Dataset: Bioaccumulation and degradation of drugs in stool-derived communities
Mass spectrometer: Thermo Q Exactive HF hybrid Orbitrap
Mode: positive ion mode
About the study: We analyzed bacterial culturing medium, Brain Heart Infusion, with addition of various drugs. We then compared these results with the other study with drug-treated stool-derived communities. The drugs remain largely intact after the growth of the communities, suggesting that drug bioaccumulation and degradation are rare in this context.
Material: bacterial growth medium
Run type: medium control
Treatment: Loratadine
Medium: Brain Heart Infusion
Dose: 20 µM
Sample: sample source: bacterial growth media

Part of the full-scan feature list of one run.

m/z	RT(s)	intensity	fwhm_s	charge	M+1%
156.077	112	4.1e6	3	1	7
747.371	112	2.4e6	4	1	48
158.093	112	1.6e6	3	-	-
272.128	112	8.0e5	2	-	-
487.276	112	6.6e5	4	-	-
313.212	112	5.4e5	3	-	-
510.293	112	5.0e5	2	-	-
212.103	112	4.8e5	6	-	-
248.113	112	3.7e5	3	-	-
609.361	112	3.6e5	2	-	-
171.113	112	3.3e5	3	-	-
235.144	112	3.2e5	7	-	-
280.995	112	3.0e5	2	-	-
208.145	112	3.0e5	2	-	-
299.176	112	2.9e5	2	-	-
230.102	112	4.1e6	4	1	10
197.129	112	3.6e6	3	1	9
126.055	112	6.1e5	27	-	-
469.266	112	4.8e5	3	-	-
198.112	112	4.8e5	3	-	-
624.246	112	4.0e5	6	-	-
123.092	112	4.0e5	6	-	-
769.353	112	3.7e5	2	-	-
277.128	112	3.1e5	3	-	-
153.102	113	4.1e6	11	1	9
90.055	113	4.0e6	6	-	-
151.075	113	1.9e6	3	1	9
168.102	113	1.6e6	3	-	-
86.060	113	1.1e6	10	-	-
307.144	113	3.5e5	3	-	-
378.239	113	9.4e5	5	1	21
261.123	113	7.2e5	3	-	-
220.108	113	6.4e5	2	-	-
354.166	113	4.5e5	5	-	-
158.154	113	3.9e5	16	-	-
193.109	113	3.8e5	6	-	-
96.045	113	3.2e5	9	-	-
244.202	113	3.0e5	2	-	-
264.113	114	1.0e6	2	-	-
176.092	114	1.0e6	6	-	-
310.213	114	8.4e5	3	-	-
293.113	114	6.5e5	2	-	-
328.187	114	4.8e5	4	-	-
325.187	114	4.5e5	3	-	-
651.371	114	4.2e5	2	-	-
413.240	114	4.0e5	6	-	-
265.118	114	3.6e5	6	-	-
261.091	114	3.0e5	3	-	-
155.082	114	1.1e6	3	-	-
200.103	114	3.9e5	3	-	-
377.043	114	3.3e5	3	-	-
126.078	114	3.1e5	2	-	-
269.186	114	4.1e6	6	1	15
303.170	114	2.3e6	5	-	-
505.230	114	2.2e6	3	1	28
275.103	114	1.1e6	3	-	-
271.144	114	1.1e6	3	-	-
182.081	114	9.5e5	5	-	-
398.240	114	9.3e5	4	1	23
416.323	114	8.8e5	3	-	-
455.323	114	8.4e5	4	1	30
305.150	114	7.6e5	3	-	-
489.308	114	7.4e5	5	1	25
542.282	114	7.4e5	3	1	35
130.086	114	7.2e5	9	-	-
399.224	114	6.9e5	5	-	-
347.197	114	6.9e5	3	-	-
127.087	114	6.2e5	3	-	-
372.225	114	6.1e5	2	-	-
590.284	114	6.0e5	3	-	-
586.381	114	5.8e5	3	-	-
324.129	114	5.7e5	4	-	-
224.128	114	5.6e5	4	-	-
219.113	114	5.3e5	5	-	-
382.184	114	5.2e5	2	-	-
194.118	114	4.5e5	5	-	-
239.150	114	4.2e5	3	-	-
331.198	114	3.8e5	3	-	-
503.253	114	3.7e5	3	-	-
129.066	114	3.5e5	10	-	-
335.172	114	3.2e5	4	-	-
150.077	114	3.1e5	2	-	-
232.154	115	2.4e6	3	1	15
120.081	115	2.3e6	5	1	10
324.203	115	1.9e6	3	1	11
237.160	115	1.8e6	3	1	13
140.107	115	7.6e5	3	-	-
150.058	115	6.6e5	28	-	-
568.298	115	6.4e5	4	1	31
241.155	115	6.1e5	5	-	-
196.145	115	6.0e5	3	-	-
113.071	115	5.9e5	3	-	-
110.060	115	5.8e5	3	-	-
520.240	115	5.0e5	3	-	-
581.366	115	3.8e5	3	-	-
180.113	115	3.4e5	3	-	-
169.257	115	1.4e6	2	-	-
68.130	115	1.1e6	2	-	-
66.116	115	8.0e5	2	-	-
501.271	115	7.5e5	2	-	-
84.126	115	5.4e5	2	-	-
372.213	115	4.5e5	3	-	-
92.037	115	3.5e5	12	-	-
375.166	115	3.2e5	2	-	-
346.197	115	3.1e5	6	-	-
360.213	115	2.9e5	5	-	-
365.182	116	4.1e6	3	1	14
153.041	116	2.1e6	2	-	-
507.282	116	1.8e6	3	1	27
128.107	116	1.8e6	3	-	-
206.085	116	1.7e6	3	1	11
134.071	116	1.7e6	3	-	-
324.064	116	1.1e6	5	1	15
203.049	116	9.3e5	4	-	-
270.145	116	9.1e5	4	-	-
211.108	116	6.6e5	4	-	-
266.186	116	5.8e5	3	-	-
133.072	116	5.8e5	3	-	-
312.130	116	5.3e5	2	-	-
275.139	116	5.0e5	5	-	-
251.101	116	4.9e5	3	-	-
511.149	116	4.7e5	3	-	-
337.224	116	4.5e5	4	-	-
261.145	116	4.5e5	5	-	-
188.139	116	4.2e5	3	-	-
326.171	116	3.9e5	6	-	-
84.045	116	3.7e5	3	-	-
431.265	116	3.4e5	5	-	-
554.213	116	3.3e5	3	-	-
234.134	116	3.3e5	5	-	-
152.082	116	3.0e5	5	-	-
222.171	116	3.4e6	3	1	12
427.219	116	2.0e6	3	1	16
205.064	116	1.8e6	3	-	-
190.107	116	1.8e6	6	1	10
264.134	116	1.6e6	5	1	16
287.171	116	1.4e6	3	-	-
479.262	116	1.3e6	2	1	27
479.212	116	1.1e6	3	1	29
366.202	116	9.4e5	2	-	-
231.134	116	9.2e5	8	-	-
329.043	116	8.8e5	5	-	-
274.176	116	8.6e5	4	-	-
62.787	116	6.9e5	3	-	-
252.147	116	6.5e5	3	-	-
406.197	116	4.9e5	2	-	-
370.070	116	4.7e5	5	-	-
322.187	116	4.5e5	2	-	-
216.123	116	4.3e5	2	-	-
110.071	116	3.9e5	5	-	-
339.167	116	3.8e5	5	-	-
103.055	116	3.7e5	6	-	-
449.201	116	3.3e5	3	-	-
91.055	116	3.2e5	7	-	-
590.330	116	2.9e5	2	-	-
125.071	117	3.9e6	5	-	-
138.091	117	3.9e6	3	1	11
473.276	117	3.7e6	3	1	28
544.241	117	2.2e6	3	1	26
475.293	117	1.0e6	4	1	28
223.144	117	8.3e5	3	-	-
573.304	117	5.8e5	3	-	-
230.186	117	5.5e5	3	-	-
115.087	117	5.3e5	5	-	-
146.129	117	5.0e5	3	-	-
141.066	117	4.8e5	6	-	-
701.387	117	4.6e5	2	-	-
588.376	117	4.1e5	3	-	-
641.329	117	4.0e5	3	-	-
338.183	117	4.0e5	2	-	-
374.183	117	4.0e5	2	-	-
259.144	117	3.8e5	3	-	-
566.272	117	3.2e5	3	-	-
330.181	117	3.1e5	3	-	-
88.112	117	4.3e6	7	-	-
262.098	117	1.6e6	2	1	19
221.103	117	1.5e6	3	-	-
392.255	117	1.2e6	3	1	22
242.186	117	1.0e6	2	-	-
151.087	117	9.5e5	3	-	-
295.129	117	9.4e5	3	-	-
604.334	117	8.5e5	3	1	34
245.129	117	5.5e5	4	-	-
574.287	117	4.8e5	2	-	-
304.174	117	4.0e5	5	-	-
586.360	117	3.8e5	2	-	-
428.250	117	3.6e5	3	-	-
631.251	117	3.3e5	2	-	-
188.071	117	3.2e5	2	-	-
342.181	117	3.2e5	3	-	-
203.103	117	2.6e6	4	1	11
60.064	117	2.2e6	8	-	-
552.376	117	9.0e5	7	1	38
248.139	117	5.7e5	5	-	-
114.055	117	5.5e5	7	-	-
443.323	117	4.6e5	4	-	-
193.097	117	4.3e5	3	-	-
150.066	117	4.2e5	2	-	-
275.160	117	4.1e5	8	-	-
572.365	117	3.9e5	2	-	-
228.134	117	3.5e5	5	-	-
225.085	117	3.4e5	4	-	-
416.054	117	3.3e5	2	-	-
172.108	118	2.0e6	2	-	-
239.175	118	1.8e6	2	1	13
175.087	118	1.8e6	2	-	-
318.218	118	7.1e5	2	-	-
184.097	118	5.8e5	2	-	-
248.161	118	3.9e5	5	-	-
225.160	118	3.8e5	8	-	-
434.277	118	2.9e5	2	-	-
211.119	118	1.4e6	2	-	-
313.155	118	1.2e6	3	1	24
117.102	118	8.6e5	3	-	-
283.129	118	7.1e5	3	-	-
60.058	118	7.1e5	8	-	-
259.104	118	5.9e5	2	-	-
84.056	118	4.7e5	2	-	-
512.287	118	4.5e5	6	1	38
208.156	118	4.4e5	2	-	-
75.069	118	3.5e5	2	-	-
402.308	119	1.7e6	3	1	25
298.115	119	1.1e6	3	-	-
147.055	119	6.8e5	3	-	-
177.139	119	5.9e5	3	-	-
390.176	119	5.2e5	3	-	-
160.133	119	4.9e5	6	-	-
213.160	119	4.5e5	5	-	-
280.996	119	3.9e5	5	-	-
158.092	119	3.9e5	3	-	-
285.135	119	4.3e6	2	1	18
169.097	119	3.3e6	3	1	8
200.092	119	2.3e6	3	-	-
127.073	119	2.2e6	2	-	-
109.076	119	1.5e6	3	-	-
299.197	119	1.1e6	4	-	-
138.103	119	7.9e5	2	-	-
246.134	119	4.3e5	5	-	-
309.203	119	3.6e5	3	-	-
212.074	119	3.1e5	5	-	-
366.237	119	3.1e5	4	-	-
131.095	119	2.9e6	2	-	-
303.134	119	1.0e6	2	-	-
351.075	119	9.8e5	2	-	-
473.345	119	8.5e5	2	-	-
215.049	119	8.5e5	5	-	-
273.132	119	6.8e5	2	-	-
137.141	119	3.9e5	2	-	-
148.108	119	3.7e5	4	-	-
172.072	119	3.6e5	2	-	-
746.420	120	4.3e6	2	1	39
252.147	120	3.1e6	2	-	-
62.787	120	2.5e6	2	-	-
264.171	120	2.2e6	3	1	19
441.307	120	1.9e6	5	1	23
62.788	120	1.8e6	2	-	-
169.061	120	1.7e6	3	-	-
594.397	120	1.6e6	2	1	36
186.087	120	1.3e6	3	-	-
100.051	120	1.1e6	2	-	-
110.072	120	8.3e5	2	-	-
625.367	120	7.5e5	2	-	-
626.368	120	6.6e5	2	-	-
541.335	120	6.5e5	3	-	-
198.160	120	6.3e5	2	-	-
231.145	120	4.8e5	2	-	-
291.116	120	4.1e5	2	-	-
184.144	120	3.9e5	4	-	-
189.102	120	3.8e5	2	-	-
219.124	120	3.5e5	2	-	-
413.203	120	2.9e5	7	-	-
518.259	120	1.8e6	2	1	28
370.209	120	1.8e6	2	1	22
333.181	120	1.1e6	2	-	-
99.056	120	8.3e5	3	-	-
221.092	120	8.0e5	4	-	-
273.160	120	7.9e5	2	-	-
534.233	120	6.5e5	2	-	-
202.123	120	5.3e5	27	-	-
550.196	120	4.9e5	3	-	-
839.523	120	4.9e5	2	-	-
81.045	120	4.5e5	2	-	-
540.315	120	3.1e5	2	-	-
282.134	120	3.1e5	3	-	-
358.187	120	2.9e5	2	-	-
247.119	121	1.7e6	2	-	-
196.097	121	1.1e6	2	-	-
554.330	121	1.1e6	4	1	27
671.413	121	8.2e5	2	1	36
252.169	121	6.8e5	3	-	-
271.144	121	6.7e5	2	-	-
116.107	121	6.5e5	3	-	-
588.433	121	6.5e5	2	-	-
221.128	121	5.7e5	3	-	-
144.102	121	5.6e5	18	-	-
215.102	121	5.0e5	4	-	-
871.493	121	4.9e5	2	-	-
390.223	121	4.4e5	5	-	-
124.067	121	4.1e5	2	-	-
199.119	121	3.3e5	3	-	-
148.060	121	3.3e5	7	-	-
139.087	121	4.3e6	3	1	10
740.455	121	3.6e6	2	1	42
200.103	121	2.7e6	2	-	-
362.193	121	1.3e6	3	-	-
627.317	121	1.2e6	2	1	25
210.112	121	1.2e6	3	-	-
310.187	121	7.8e5	2	-	-
572.345	121	5.8e5	2	-	-
607.320	121	5.7e5	2	-	-
217.130	121	5.6e5	2	-	-
429.307	121	5.5e5	4	-	-
283.165	121	3.7e5	5	-	-
285.124	121	3.5e5	4	-	-
282.124	121	3.0e5	2	-	-
223.094	122	4.2e6	2	-	-
419.215	122	2.4e6	2	-	-
239.139	122	1.2e6	3	-	-
366.225	122	5.2e5	3	-	-
113.048	122	4.8e5	2	-	-
165.114	122	4.3e5	3	-	-
134.033	122	3.2e5	2	-	-
197.128	122	4.4e6	3	1	10
489.365	122	3.7e6	2	1	23
216.098	122	2.5e6	4	-	-
61.296	122	1.6e6	3	-	-
374.171	122	1.1e6	4	1	27
61.297	122	1.1e6	3	-	-
163.123	122	1.1e6	3	-	-
328.166	122	9.3e5	2	1	23
561.313	122	8.7e5	3	1	22
246.183	122	8.1e5	3	-	-
345.111	122	7.9e5	3	-	-
120.066	122	6.6e5	24	-	-
267.169	122	6.5e5	3	-	-
287.142	122	6.4e5	3	-	-
152.071	122	4.0e5	3	-	-
386.137	122	3.7e5	2	-	-
453.282	122	3.6e5	2	-	-
289.223	122	3.5e5	2	-	-
620.402	122	3.0e5	2	-	-
303.239	122	2.9e6	2	1	15
452.251	122	1.9e6	5	1	22
531.329	122	8.5e5	2	-	-
327.239	122	8.3e5	2	-	-
644.412	122	7.1e5	2	-	-
166.134	122	6.2e5	5	-	-
199.071	122	6.0e5	3	-	-
692.398	122	5.5e5	3	-	-
137.071	122	5.5e5	3	-	-
240.102	122	4.0e5	3	-	-
251.114	122	3.8e5	2	-	-
301.155	122	3.7e5	3	-	-
637.428	122	3.5e5	3	-	-
717.456	122	3.5e5	2	-	-
434.276	122	3.3e5	4	-	-
118.317	122	3.0e5	2	-	-
318.181	123	2.4e6	2	1	29
228.171	123	1.3e6	2	-	-
540.375	123	1.0e6	2	1	29
332.208	123	6.9e5	2	-	-
348.155	123	6.8e5	3	-	-
491.286	123	5.4e5	5	1	45
228.123	123	4.0e5	2	-	-
259.129	123	3.9e5	2	-	-
98.830	123	3.7e5	3	-	-
244.097	123	3.6e5	2	-	-
98.060	123	3.1e5	3	-	-
308.196	123	3.0e5	3	-	-
104.107	123	3.7e6	5	-	-
378.239	123	2.8e6	3	1	22
445.244	123	1.1e6	4	2	64
496.324	123	8.8e5	3	1	31
401.276	123	8.8e5	3	1	31
303.134	123	8.5e5	2	-	-
101.071	123	6.5e5	8	-	-
523.360	123	4.5e5	2	-	-
436.292	123	3.3e5	2	-	-
225.160	123	3.3e5	2	-	-
172.144	123	3.1e5	2	-	-
249.090	124	1.3e6	2	-	-
232.118	124	1.3e6	4	-	-
158.081	124	6.9e5	8	-	-
228.098	124	6.0e5	2	-	-
233.059	124	5.6e5	5	-	-
385.208	124	3.9e5	5	-	-
417.249	124	3.8e5	3	-	-
208.108	124	3.5e5	2	-	-
194.092	124	4.3e6	2	1	10
112.051	124	4.1e6	2	-	-
268.129	124	2.0e6	2	1	13
131.118	124	1.9e6	4	-	-
498.329	124	1.8e6	2	1	19
213.123	124	1.0e6	3	-	-
392.182	124	5.6e5	2	-	-
157.097	124	5.3e5	3	-	-
324.145	124	5.0e5	2	-	-
128.071	124	5.0e5	23	-	-
684.372	124	4.5e5	2	1	40
301.248	124	4.1e5	2	-	-
